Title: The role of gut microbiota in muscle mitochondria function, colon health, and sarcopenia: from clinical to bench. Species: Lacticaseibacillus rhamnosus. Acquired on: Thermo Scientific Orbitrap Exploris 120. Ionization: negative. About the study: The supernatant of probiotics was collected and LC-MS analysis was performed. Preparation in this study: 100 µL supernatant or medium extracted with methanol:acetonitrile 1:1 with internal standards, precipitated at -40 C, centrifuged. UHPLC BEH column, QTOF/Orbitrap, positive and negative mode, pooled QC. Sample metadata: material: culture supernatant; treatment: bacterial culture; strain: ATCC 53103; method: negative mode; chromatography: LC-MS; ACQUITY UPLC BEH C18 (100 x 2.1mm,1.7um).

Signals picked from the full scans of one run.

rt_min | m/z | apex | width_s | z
3.37 | 511.3 | 2.0e5 | 5 | -
3.37 | 570.3 | 1.5e5 | 3 | -
3.37 | 267.1 | 1.4e5 | 6 | -
3.37 | 597.3 | 1.1e5 | 4 | 1
3.37 | 94.0 | 9.3e4 | 13 | -
3.37 | 642.3 | 8.5e4 | 3 | -
3.37 | 341.1 | 8.4e4 | 3 | -
3.37 | 207.1 | 8.3e4 | 16 | -
3.37 | 399.1 | 6.9e4 | 4 | -
3.37 | 501.2 | 6.0e4 | 3 | -
3.37 | 418.2 | 6.0e4 | 3 | -
3.37 | 517.3 | 4.1e4 | 7 | -
3.37 | 460.2 | 3.7e4 | 7 | -
3.38 | 444.2 | 1.0e6 | 3 | -
3.38 | 187.1 | 9.4e5 | 3 | -
3.38 | 304.1 | 8.1e5 | 2 | -
3.38 | 313.2 | 6.0e5 | 3 | 1
3.38 | 251.1 | 5.8e5 | 3 | -
3.38 | 227.1 | 5.5e5 | 3 | -
3.38 | 205.1 | 5.0e5 | 3 | -
3.38 | 794.4 | 4.7e5 | 3 | -
3.38 | 929.4 | 4.7e5 | 3 | -
3.38 | 600.3 | 2.5e5 | 2 | -
3.38 | 325.1 | 2.4e5 | 2 | -
3.38 | 104.0 | 2.0e5 | 4 | -
3.38 | 1023.5 | 1.6e5 | 7 | -
3.38 | 641.8 | 1.6e5 | 2 | -
3.38 | 511.8 | 1.5e5 | 5 | -
3.38 | 611.3 | 1.5e5 | 3 | -
3.38 | 258.1 | 1.4e5 | 6 | -
3.38 | 347.1 | 1.4e5 | 2 | -
3.38 | 533.3 | 1.3e5 | 3 | -
3.38 | 249.0 | 1.3e5 | 3 | -
3.38 | 367.1 | 1.1e5 | 3 | -
3.38 | 284.3 | 8.8e4 | 19 | -
3.38 | 592.2 | 8.0e4 | 3 | -
3.38 | 237.1 | 6.5e4 | 5 | -
3.38 | 92.0 | 5.3e4 | 15 | -
3.39 | 409.7 | 1.5e6 | 3 | -
3.39 | 288.1 | 8.7e5 | 7 | -
3.39 | 255.1 | 4.8e5 | 2 | -
3.39 | 162.0 | 1.6e5 | 4 | -
3.42 | 507.1 | 1.2e6 | 4 | -
3.42 | 372.1 | 6.6e5 | 3 | -
3.42 | 210.0 | 5.6e5 | 3 | -
3.42 | 456.1 | 4.7e5 | 5 | -
3.43 | 474.1 | 6.3e5 | 3 | -
3.43 | 937.1 | 6.1e5 | 3 | -
3.43 | 720.1 | 4.7e5 | 2 | -
3.44 | 686.0 | 1.5e6 | 5 | -
3.44 | 908.1 | 1.2e6 | 3 | -
3.44 | 1014.0 | 9.9e5 | 3 | -
3.44 | 604.0 | 8.3e5 | 6 | -
3.44 | 127.0 | 7.9e5 | 7 | -
3.44 | 990.1 | 7.0e5 | 3 | -
3.44 | 538.1 | 6.1e5 | 5 | -
3.44 | 1096.0 | 5.7e5 | 3 | -
3.44 | 522.0 | 4.8e5 | 3 | -
3.44 | 73.6 | 3.3e5 | 3 | -
3.45 | 591.0 | 1.5e6 | 5 | -
3.45 | 780.0 | 1.5e6 | 3 | -
3.45 | 698.0 | 1.4e6 | 5 | -
3.45 | 1043.1 | 1.2e6 | 3 | 1
3.45 | 932.0 | 1.2e6 | 3 | -
3.45 | 1091.0 | 1.2e6 | 3 | -
3.45 | 79.4 | 1.1e6 | 3 | -
3.45 | 927.0 | 1.1e6 | 3 | 1
3.45 | 303.1 | 1.0e6 | 5 | -
3.45 | 373.0 | 9.9e5 | 3 | -
3.45 | 792.0 | 9.4e5 | 3 | -
3.45 | 862.0 | 9.1e5 | 4 | -
3.45 | 779.0 | 8.7e5 | 5 | -
3.45 | 891.0 | 8.3e5 | 3 | -
3.45 | 198.1 | 7.7e5 | 6 | -
3.45 | 710.0 | 7.5e5 | 7 | -
3.45 | 753.5 | 6.6e5 | 5 | -
3.45 | 616.0 | 6.2e5 | 3 | -
3.45 | 809.0 | 6.1e5 | 3 | -
3.45 | 874.0 | 6.0e5 | 4 | -
3.45 | 1120.0 | 5.6e5 | 3 | -
3.45 | 1173.0 | 5.5e5 | 3 | -
3.45 | 946.5 | 5.5e5 | 3 | -
3.45 | 932.5 | 5.5e5 | 5 | -
3.45 | 821.5 | 5.4e5 | 4 | -
3.45 | 915.0 | 5.4e5 | 3 | -
3.45 | 956.0 | 5.3e5 | 4 | -
3.45 | 754.0 | 4.8e5 | 5 | -
3.45 | 809.5 | 4.0e5 | 3 | -
3.45 | 294.1 | 3.5e5 | 6 | -
3.46 | 263.0 | 1.5e6 | 5 | -
3.46 | 1009.0 | 1.4e6 | 5 | -
3.46 | 856.1 | 1.0e6 | 3 | -
3.46 | 845.0 | 8.7e5 | 5 | -
3.46 | 751.0 | 7.3e5 | 5 | -
3.46 | 780.5 | 7.1e5 | 3 | -
3.46 | 698.5 | 6.8e5 | 5 | -
3.46 | 697.0 | 6.5e5 | 7 | -
3.46 | 370.1 | 6.1e5 | 6 | -
3.46 | 862.5 | 5.9e5 | 3 | -
3.46 | 861.0 | 5.7e5 | 3 | -
3.46 | 833.0 | 5.6e5 | 3 | -
3.46 | 739.5 | 5.4e5 | 5 | -
3.46 | 628.0 | 4.6e5 | 4 | -
3.46 | 271.1 | 3.9e5 | 3 | -
3.46 | 286.1 | 3.3e5 | 5 | -
3.46 | 70.4 | 2.6e5 | 4 | -
3.46 | 82.0 | 2.3e5 | 6 | -
3.46 | 76.3 | 2.2e5 | 5 | -
3.46 | 673.0 | 1.7e5 | 4 | -
3.47 | 269.1 | 7.0e5 | 4 | -
3.47 | 763.0 | 3.6e5 | 7 | -
3.48 | 341.1 | 9.3e5 | 3 | -
3.48 | 550.1 | 6.4e5 | 3 | -
3.48 | 468.0 | 6.2e5 | 3 | -
3.48 | 158.0 | 5.9e5 | 3 | -
3.48 | 403.0 | 3.5e5 | 7 | -
3.48 | 360.1 | 2.8e5 | 3 | -
3.48 | 275.1 | 2.0e5 | 9 | -
3.49 | 226.1 | 1.5e6 | 2 | -
3.49 | 710.4 | 1.2e6 | 3 | -
3.49 | 653.3 | 1.2e6 | 3 | 1
3.49 | 372.1 | 6.8e5 | 7 | -
3.49 | 485.2 | 4.2e5 | 3 | -
3.49 | 304.0 | 3.5e5 | 4 | -
3.49 | 389.2 | 2.6e5 | 3 | -
3.49 | 329.0 | 2.5e5 | 5 | -
3.49 | 399.2 | 2.3e5 | 2 | -
3.49 | 343.2 | 2.2e5 | 3 | -
3.49 | 324.1 | 1.2e5 | 3 | -
3.50 | 298.1 | 1.5e6 | 3 | -
3.50 | 724.4 | 6.7e5 | 5 | -
3.50 | 247.0 | 4.7e5 | 3 | -
3.50 | 683.3 | 2.7e5 | 2 | -
3.50 | 386.2 | 2.5e5 | 3 | -
3.50 | 339.1 | 2.5e5 | 3 | -
3.50 | 481.2 | 1.9e5 | 3 | -
3.50 | 431.1 | 1.9e5 | 3 | -
3.50 | 268.1 | 1.4e5 | 3 | -
3.50 | 149.0 | 1.4e5 | 4 | -
3.52 | 242.1 | 9.4e5 | 2 | -
3.52 | 438.2 | 9.0e5 | 2 | -
3.52 | 129.0 | 7.9e5 | 3 | -
3.52 | 75.0 | 6.7e5 | 7 | -
3.52 | 193.0 | 5.3e5 | 6 | -
3.52 | 429.2 | 4.2e5 | 3 | -
3.52 | 505.3 | 3.9e5 | 5 | -
3.52 | 220.1 | 3.1e5 | 4 | -
3.52 | 466.2 | 2.9e5 | 3 | -
3.52 | 239.1 | 2.8e5 | 3 | -
3.52 | 415.2 | 2.0e5 | 6 | -
3.52 | 658.3 | 9.6e4 | 7 | -
3.53 | 445.2 | 1.4e6 | 3 | 1
3.53 | 374.2 | 9.3e5 | 5 | -
3.53 | 187.1 | 8.9e5 | 6 | -
3.53 | 523.2 | 8.8e5 | 3 | 1
3.53 | 512.2 | 7.9e5 | 4 | -
3.53 | 340.2 | 4.7e5 | 5 | -
3.53 | 945.4 | 4.5e5 | 3 | -
3.53 | 590.3 | 3.6e5 | 3 | -
3.53 | 319.1 | 3.6e5 | 5 | -
3.53 | 323.1 | 2.5e5 | 9 | -
3.53 | 379.1 | 1.9e5 | 3 | -
3.53 | 500.2 | 1.6e5 | 3 | -
3.53 | 333.1 | 1.5e5 | 8 | -
3.53 | 91.0 | 1.4e5 | 37 | -
3.53 | 125.0 | 1.4e5 | 4 | -
3.53 | 392.2 | 1.4e5 | 5 | -
3.53 | 655.3 | 1.0e5 | 5 | -
3.54 | 633.3 | 6.0e5 | 3 | 1
3.54 | 241.1 | 5.9e5 | 4 | -
3.54 | 273.1 | 5.2e5 | 5 | -
3.54 | 393.2 | 4.5e5 | 3 | -
3.54 | 144.1 | 4.2e5 | 2 | -
3.54 | 666.3 | 3.8e5 | 3 | -
3.54 | 175.0 | 3.4e5 | 3 | -
3.54 | 583.3 | 2.3e5 | 3 | -
3.54 | 157.0 | 2.3e5 | 5 | -
3.54 | 146.1 | 2.1e5 | 4 | -
3.54 | 402.1 | 1.9e5 | 5 | -
3.54 | 309.2 | 1.7e5 | 3 | -
3.54 | 502.8 | 1.3e5 | 3 | -
3.54 | 529.3 | 8.5e4 | 11 | -
3.54 | 109.0 | 6.7e4 | 6 | -
3.55 | 230.1 | 1.5e6 | 7 | -
3.55 | 262.1 | 7.8e5 | 4 | -
3.55 | 516.2 | 7.7e5 | 3 | -
3.55 | 369.2 | 5.8e5 | 3 | -
3.55 | 441.2 | 5.5e5 | 4 | 1
3.55 | 227.1 | 4.8e5 | 3 | -
3.55 | 602.3 | 2.6e5 | 3 | -
3.55 | 704.3 | 2.6e5 | 5 | -
3.55 | 493.2 | 1.8e5 | 3 | -
3.56 | 402.2 | 1.5e6 | 2 | -
3.56 | 556.2 | 6.5e5 | 3 | 1
3.56 | 428.2 | 6.4e5 | 3 | -
3.56 | 400.1 | 6.3e5 | 3 | -
3.56 | 221.1 | 6.2e5 | 3 | -
3.56 | 590.3 | 5.5e5 | 3 | -
3.56 | 422.2 | 5.3e5 | 5 | -
3.56 | 287.1 | 4.4e5 | 4 | -
